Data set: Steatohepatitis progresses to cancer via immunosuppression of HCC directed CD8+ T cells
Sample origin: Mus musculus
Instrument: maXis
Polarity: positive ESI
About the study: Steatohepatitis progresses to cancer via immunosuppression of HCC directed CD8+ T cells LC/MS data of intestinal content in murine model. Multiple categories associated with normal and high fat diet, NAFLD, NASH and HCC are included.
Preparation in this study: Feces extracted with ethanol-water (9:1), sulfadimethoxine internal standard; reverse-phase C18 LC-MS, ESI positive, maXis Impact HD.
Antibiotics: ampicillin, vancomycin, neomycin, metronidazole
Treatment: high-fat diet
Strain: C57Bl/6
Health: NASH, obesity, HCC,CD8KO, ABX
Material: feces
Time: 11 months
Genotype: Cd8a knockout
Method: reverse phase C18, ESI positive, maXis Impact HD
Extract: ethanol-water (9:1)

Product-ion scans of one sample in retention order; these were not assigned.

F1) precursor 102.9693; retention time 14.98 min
productMz: 79.0174 h: 4077, productMz: 84.9591 h: 1461, productMz: 88.0244 h: 10000, productMz: 89.0239 h: 431, productMz: 89.9975 h: 415, productMz: 90.9484 h: 1261, productMz: 91.0027 h: 477, productMz: 96.9687 h: 461, productMz: 97.0287 h: 5586, productMz: 98.0083 h: 677, productMz: 99.0055 h: 1923, productMz: 100.0075 h: 354, productMz: 100.0340 h: 477, productMz: 100.9522 h: 461

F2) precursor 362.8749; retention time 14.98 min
productMz: 172.1058 h: 554, productMz: 183.1151 h: 570, productMz: 205.1103 h: 671, productMz: 225.1242 h: 621, productMz: 252.1268 h: 604, productMz: 319.1970 h: 1024, productMz: 334.3910 h: 654, productMz: 342.1325 h: 570, productMz: 343.6816 h: 705, productMz: 344.8783 h: 789, productMz: 350.8549 h: 1006, productMz: 356.1902 h: 587, productMz: 357.1994 h: 1006, productMz: 362.8792 h: 10000

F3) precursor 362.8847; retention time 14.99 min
productMz: 84.0850 h: 1864, productMz: 110.0729 h: 2119, productMz: 147.1132 h: 1526, productMz: 161.0550 h: 1102, productMz: 174.0878 h: 1102, productMz: 224.1216 h: 1074, productMz: 232.9321 h: 1384, productMz: 253.1389 h: 1243, productMz: 318.8774 h: 1074, productMz: 325.1928 h: 1526, productMz: 356.8923 h: 1102, productMz: 357.2018 h: 1780, productMz: 360.1760 h: 1215, productMz: 362.8794 h: 10000

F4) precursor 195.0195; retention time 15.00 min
productMz: 90.9479 h: 1732, productMz: 100.9442 h: 1459, productMz: 107.0492 h: 1671, productMz: 110.0734 h: 2097, productMz: 111.9889 h: 1125, productMz: 128.0632 h: 1216, productMz: 132.9596 h: 1854, productMz: 142.9768 h: 1246, productMz: 144.9829 h: 1307, productMz: 150.9693 h: 2583, productMz: 155.9755 h: 2949, productMz: 164.9846 h: 2128, productMz: 170.9732 h: 1216, productMz: 173.9857 h: 10000

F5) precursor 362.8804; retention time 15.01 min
productMz: 110.0715 h: 836, productMz: 174.9026 h: 639, productMz: 183.1480 h: 504, productMz: 210.0830 h: 454, productMz: 250.9426 h: 688, productMz: 286.1185 h: 553, productMz: 307.3539 h: 553, productMz: 314.1881 h: 676, productMz: 330.8856 h: 479, productMz: 332.1301 h: 577, productMz: 339.2206 h: 565, productMz: 354.0955 h: 565, productMz: 357.2271 h: 504, productMz: 362.8777 h: 10000

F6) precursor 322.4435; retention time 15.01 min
productMz: 84.0809 h: 6001, productMz: 86.0948 h: 6260, productMz: 157.0657 h: 3303, productMz: 163.1092 h: 4783, productMz: 242.1321 h: 3130, productMz: 252.1161 h: 3218, productMz: 282.1560 h: 3564, productMz: 292.8441 h: 3740, productMz: 301.8409 h: 5654, productMz: 307.1057 h: 3652, productMz: 310.8330 h: 10000, productMz: 316.1383 h: 3303, productMz: 318.1835 h: 8433, productMz: 320.1861 h: 4521

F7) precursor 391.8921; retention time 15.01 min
productMz: 84.0811 h: 10000, productMz: 96.0460 h: 4737, productMz: 147.0822 h: 4737, productMz: 160.0470 h: 7500, productMz: 168.9973 h: 5131, productMz: 192.1128 h: 6055, productMz: 205.1192 h: 5000, productMz: 248.8959 h: 6975, productMz: 259.8678 h: 5525, productMz: 277.1420 h: 5394, productMz: 328.8046 h: 5000, productMz: 333.0865 h: 6187, productMz: 359.1360 h: 5263, productMz: 384.3561 h: 4737

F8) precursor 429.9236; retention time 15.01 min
productMz: 86.0964 h: 1403, productMz: 110.0686 h: 584, productMz: 160.0404 h: 1035, productMz: 196.1149 h: 851, productMz: 306.0938 h: 651, productMz: 307.6984 h: 785, productMz: 323.1707 h: 684, productMz: 371.6793 h: 568, productMz: 386.8815 h: 584, productMz: 391.2729 h: 801, productMz: 399.8157 h: 918, productMz: 413.0403 h: 568, productMz: 423.9052 h: 801, productMz: 429.9210 h: 10000

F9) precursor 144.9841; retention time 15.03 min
productMz: 84.9609 h: 5190, productMz: 86.9578 h: 1538, productMz: 98.9725 h: 2461, productMz: 114.9600 h: 1500, productMz: 115.9644 h: 1500, productMz: 116.9741 h: 1692, productMz: 117.9793 h: 3115, productMz: 118.9667 h: 1615, productMz: 121.9664 h: 10000, productMz: 122.0232 h: 1692, productMz: 123.9639 h: 1846, productMz: 125.9889 h: 2346, productMz: 133.9557 h: 2000, productMz: 136.9547 h: 1654
